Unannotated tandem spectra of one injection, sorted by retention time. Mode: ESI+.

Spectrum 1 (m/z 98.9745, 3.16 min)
**Very strong (> 50 %)** 98.974
**Strong (20–50 %)** 77.998	96.005
**Medium (5–20 %)** 86.999

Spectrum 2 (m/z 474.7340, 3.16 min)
**Very strong (> 50 %)** 474.735
**Strong (20–50 %)** 86.094	129.100	185.163	213.157	465.730
**Medium (5–20 %)** 226.117	369.172	472.235	473.138

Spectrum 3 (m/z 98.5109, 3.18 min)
**Very strong (> 50 %)** 98.513
**Strong (20–50 %)** 82.993

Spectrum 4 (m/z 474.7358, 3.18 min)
**Very strong (> 50 %)** 474.735
**Strong (20–50 %)** 84.080	129.101	185.164	213.160	472.240
**Medium (5–20 %)** 86.091	214.158	216.111	473.232

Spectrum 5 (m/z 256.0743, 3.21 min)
**Very strong (> 50 %)** 112.049
**Strong (20–50 %)** 155.977
**Medium (5–20 %)** 113.056	120.077	142.958	156.074	157.098	214.987	239.144	256.077

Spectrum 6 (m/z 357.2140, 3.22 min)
**Very strong (> 50 %)** 244.132	357.213
**Strong (20–50 %)** 129.102	245.110
**Medium (5–20 %)** 86.098	130.048	147.077	211.147	223.108	335.023

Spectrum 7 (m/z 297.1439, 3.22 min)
**Very strong (> 50 %)** 86.096	129.102	187.110	278.123
**Strong (20–50 %)** 102.054	136.064	182.078	197.165	221.181	243.175

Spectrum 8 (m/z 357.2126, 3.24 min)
**Very strong (> 50 %)** 244.129	357.215
**Strong (20–50 %)** 84.079	86.094	147.076	169.097	245.114
**Medium (5–20 %)** 142.101	183.140	355.046

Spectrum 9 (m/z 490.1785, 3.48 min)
**Very strong (> 50 %)** 490.178
**Medium (5–20 %)** 86.095	116.066	120.081	129.102	171.061	197.107	377.090	488.262	488.301

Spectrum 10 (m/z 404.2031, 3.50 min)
**Very strong (> 50 %)** 84.078	120.079	223.151	251.150	337.684
**Strong (20–50 %)** 86.093	129.102	282.162	342.127	404.208

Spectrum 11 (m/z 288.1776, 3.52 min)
**Very strong (> 50 %)** 85.065	86.094	140.088	147.072	147.118	158.082	184.996	229.100	265.150	286.184

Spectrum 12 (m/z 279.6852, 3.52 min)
**Very strong (> 50 %)** 158.995	162.040	206.151	244.176
**Strong (20–50 %)** 120.081	211.780	237.003	253.155	260.052	278.142

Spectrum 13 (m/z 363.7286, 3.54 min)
**Very strong (> 50 %)** 171.147	265.160	358.208
**Strong (20–50 %)** 84.079	86.094	120.080	129.099	130.086	199.146	269.118

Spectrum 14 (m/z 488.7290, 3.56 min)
**Very strong (> 50 %)** 129.101	213.121	486.237
**Strong (20–50 %)** 86.094	120.077	130.107	136.073	141.099	215.977	488.723

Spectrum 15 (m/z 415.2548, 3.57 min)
**Very strong (> 50 %)** 415.256
**Strong (20–50 %)** 136.062	197.126	211.144	281.096	302.171
**Medium (5–20 %)** 86.095	129.100	162.042	183.153

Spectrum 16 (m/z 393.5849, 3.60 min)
**Very strong (> 50 %)** 136.061	348.069
**Medium (5–20 %)** 187.141	198.064	232.081	243.085	341.122	349.067
**Weak (≤ 5 %)** 86.097	391.198

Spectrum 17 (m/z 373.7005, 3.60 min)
**Very strong (> 50 %)** 373.704
**Strong (20–50 %)** 86.097	129.101	130.050	194.081
**Medium (5–20 %)** 152.070	195.080	240.134	358.230	365.171

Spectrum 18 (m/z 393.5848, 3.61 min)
**Very strong (> 50 %)** 136.061
**Strong (20–50 %)** 243.088	348.069
**Medium (5–20 %)** 86.094	148.058	215.141	245.103	341.118	360.150	391.192

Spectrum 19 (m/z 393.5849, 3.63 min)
**Very strong (> 50 %)** 136.062
**Strong (20–50 %)** 348.071
**Medium (5–20 %)** 184.107	187.145	198.063	243.085	245.124	252.173	341.122	391.662

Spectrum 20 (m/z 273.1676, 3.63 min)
**Very strong (> 50 %)** 120.079
**Strong (20–50 %)** 86.093	129.101
**Medium (5–20 %)** 84.043	132.018	172.071	206.087	242.185	260.186	263.191

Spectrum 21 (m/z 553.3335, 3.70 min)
**Very strong (> 50 %)** 553.336
**Medium (5–20 %)** 120.079	129.098	136.073	147.112	159.107	169.133	187.106	318.163	343.230

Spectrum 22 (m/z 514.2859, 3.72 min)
**Very strong (> 50 %)** 514.287
**Strong (20–50 %)** 157.098	217.118
**Medium (5–20 %)** 86.095	185.092	218.124	298.177	511.301	511.782	512.028

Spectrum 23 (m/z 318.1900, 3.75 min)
**Very strong (> 50 %)** 318.190
**Strong (20–50 %)** 85.027	110.071	129.097	289.151	316.119
**Medium (5–20 %)** 116.071	258.125	310.114	316.674

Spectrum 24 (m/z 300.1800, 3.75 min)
**Very strong (> 50 %)** 300.178
**Medium (5–20 %)** 84.037	122.021	144.115	157.103	171.112	223.093	232.120	259.026	273.918

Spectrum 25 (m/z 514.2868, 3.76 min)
**Very strong (> 50 %)** 514.286
**Strong (20–50 %)** 185.090	217.115
**Medium (5–20 %)** 86.097	129.101	157.095	187.143	215.138	298.177	409.218

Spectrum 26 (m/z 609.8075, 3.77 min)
**Very strong (> 50 %)** 223.108	609.808
**Strong (20–50 %)** 213.119	245.110	284.126	364.189
**Medium (5–20 %)** 86.094	224.106	251.103	397.205

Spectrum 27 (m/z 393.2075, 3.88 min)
**Very strong (> 50 %)** 393.206
**Strong (20–50 %)** 86.095	120.080
**Medium (5–20 %)** 129.101	136.077	183.113	200.058	281.111	285.072	370.241

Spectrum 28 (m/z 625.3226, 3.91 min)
**Very strong (> 50 %)** 213.123
**Strong (20–50 %)** 622.022
**Medium (5–20 %)** 129.102	195.074	264.099	281.128	394.218	413.230	558.021	615.288

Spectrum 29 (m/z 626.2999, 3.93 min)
**Very strong (> 50 %)** 213.122	624.337
**Strong (20–50 %)** 129.102	212.100	264.101	271.101	281.119	299.130	308.153	412.223

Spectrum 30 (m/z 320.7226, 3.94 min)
**Very strong (> 50 %)** 143.116	171.111	244.164
**Strong (20–50 %)** 320.724
**Medium (5–20 %)** 86.095	144.120	147.112	172.115	245.166	285.204

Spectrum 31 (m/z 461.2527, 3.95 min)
**Very strong (> 50 %)** 461.254
**Medium (5–20 %)** 86.096	130.110	175.120	271.175
**Weak (≤ 5 %)** 129.103	158.092	201.123	225.096	459.686

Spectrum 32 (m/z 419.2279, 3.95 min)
**Very strong (> 50 %)** 419.227
**Strong (20–50 %)** 120.079	272.160
**Medium (5–20 %)** 129.099	136.075	169.132	197.127	217.134	245.130	417.223

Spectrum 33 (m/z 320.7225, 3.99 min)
**Very strong (> 50 %)** 319.164
**Strong (20–50 %)** 130.063
**Medium (5–20 %)** 85.027	129.102	143.116	176.069	244.167	260.090
**Weak (≤ 5 %)** 86.095	171.110

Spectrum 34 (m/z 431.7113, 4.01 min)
**Very strong (> 50 %)** 129.099	431.714
**Strong (20–50 %)** 84.077	86.097	89.057	102.053	104.052	199.108	360.197	429.258

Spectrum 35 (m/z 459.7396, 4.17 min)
**Very strong (> 50 %)** 201.085	459.741
**Strong (20–50 %)** 86.093	89.057	129.100	173.092	324.203	326.207	379.221	448.446

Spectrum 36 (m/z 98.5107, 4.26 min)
**Very strong (> 50 %)** 77.998	87.002

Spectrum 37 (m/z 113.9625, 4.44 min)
**Very strong (> 50 %)** 113.963
**Medium (5–20 %)** 81.997	97.995	102.029	112.014

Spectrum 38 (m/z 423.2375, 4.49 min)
**Very strong (> 50 %)** 423.237
**Medium (5–20 %)** 104.054	110.070	129.105	288.201
**Weak (≤ 5 %)** 112.083	115.087	137.931	146.065	255.103

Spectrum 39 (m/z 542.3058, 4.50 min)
**Very strong (> 50 %)** 542.302
**Strong (20–50 %)** 86.095	118.088	120.081	214.116	327.201	498.496	507.494	539.813	540.313

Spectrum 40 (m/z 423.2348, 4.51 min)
**Very strong (> 50 %)** 423.237
**Medium (5–20 %)** 104.050	120.078	146.062	153.132	157.131	183.150	312.093	420.168	421.178

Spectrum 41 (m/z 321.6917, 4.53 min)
**Very strong (> 50 %)** 126.021	321.692
**Medium (5–20 %)** 160.076	168.932	195.117	215.053	222.137	242.098	248.929	284.112

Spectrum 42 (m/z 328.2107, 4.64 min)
**Very strong (> 50 %)** 328.211
**Medium (5–20 %)** 81.066	107.083	178.134	186.948	201.985	216.067	222.051	269.142	319.044

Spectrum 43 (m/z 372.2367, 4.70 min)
**Very strong (> 50 %)** 372.236
**Strong (20–50 %)** 370.221
**Medium (5–20 %)** 132.114	157.071	201.130	285.090	292.150	311.832	328.120	343.128

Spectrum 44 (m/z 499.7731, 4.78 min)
**Very strong (> 50 %)** 86.095	129.102	159.090	417.243
**Strong (20–50 %)** 237.132	302.166	358.707	497.592	497.940	498.249

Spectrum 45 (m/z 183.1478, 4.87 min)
**Very strong (> 50 %)** 156.138	183.146
**Medium (5–20 %)** 85.060	99.979	130.006	137.960	141.959	159.967	165.054	177.997

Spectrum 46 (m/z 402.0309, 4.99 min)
**Very strong (> 50 %)** 379.012
**Strong (20–50 %)** 299.059	361.004	380.020
**Medium (5–20 %)** 176.989	185.022	205.013	326.156	371.910	381.008

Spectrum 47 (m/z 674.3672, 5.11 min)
**Very strong (> 50 %)** 129.102	480.275	674.368
**Strong (20–50 %)** 86.094	132.082	155.082	183.152	235.157	668.362	671.334

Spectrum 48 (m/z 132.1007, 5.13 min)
**Very strong (> 50 %)** 86.095	132.100

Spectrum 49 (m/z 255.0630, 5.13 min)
**Very strong (> 50 %)** 255.063
**Strong (20–50 %)** 227.073
**Medium (5–20 %)** 132.955	166.053	184.989	191.972	197.129	199.970	214.986	220.025

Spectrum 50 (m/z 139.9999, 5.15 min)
**Very strong (> 50 %)** 98.975
**Strong (20–50 %)** 116.986
**Medium (5–20 %)** 113.077	114.000

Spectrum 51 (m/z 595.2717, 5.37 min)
**Very strong (> 50 %)** 554.246
**Strong (20–50 %)** 555.249
**Medium (5–20 %)** 518.221	536.235	556.248	572.259
**Weak (≤ 5 %)** 500.211	537.244	557.247	573.263

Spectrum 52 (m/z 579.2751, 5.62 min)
**Very strong (> 50 %)** 538.250	556.266
**Strong (20–50 %)** 520.241	539.254
**Medium (5–20 %)** 86.094	502.221	504.228	521.240	540.253	557.260

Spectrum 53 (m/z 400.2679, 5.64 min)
**Very strong (> 50 %)** 400.270
**Strong (20–50 %)** 120.084	389.140
**Medium (5–20 %)** 85.026	88.084	191.994	202.959	292.101	311.970	370.088

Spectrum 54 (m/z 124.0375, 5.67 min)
**Very strong (> 50 %)** 124.038
**Weak (≤ 5 %)** 90.947	96.044	109.943	113.961

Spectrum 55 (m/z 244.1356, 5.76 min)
**Very strong (> 50 %)** 244.135
**Medium (5–20 %)** 121.099	132.009	139.138
**Weak (≤ 5 %)** 77.037	155.085	181.109	206.199	227.111	228.109

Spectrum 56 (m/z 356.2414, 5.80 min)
**Very strong (> 50 %)** 356.244
**Medium (5–20 %)** 117.100	132.008	135.116	190.925	193.086	198.145	211.083	334.074	338.172

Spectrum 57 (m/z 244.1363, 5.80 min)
**Very strong (> 50 %)** 244.136
**Medium (5–20 %)** 102.969	130.155	146.051	172.111	176.070	200.152	212.098	218.999	231.068

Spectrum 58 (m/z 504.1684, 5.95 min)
**Very strong (> 50 %)** 504.171
**Strong (20–50 %)** 130.048	210.015	339.056	340.055
**Medium (5–20 %)** 211.023	227.114	274.102	338.140	465.291

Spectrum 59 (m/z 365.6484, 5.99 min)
**Very strong (> 50 %)** 305.140
**Strong (20–50 %)** 245.117	266.119	275.125
**Medium (5–20 %)** 222.114	236.113	252.130	264.128	265.128	287.132

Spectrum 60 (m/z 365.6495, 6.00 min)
**Very strong (> 50 %)** 305.138
**Strong (20–50 %)** 245.118	275.129
**Medium (5–20 %)** 215.107	227.111	238.118	257.119	264.123	287.127	306.144

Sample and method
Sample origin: Mus musculus
MS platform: maXis
This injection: health: autism spectrum disorder model
Title: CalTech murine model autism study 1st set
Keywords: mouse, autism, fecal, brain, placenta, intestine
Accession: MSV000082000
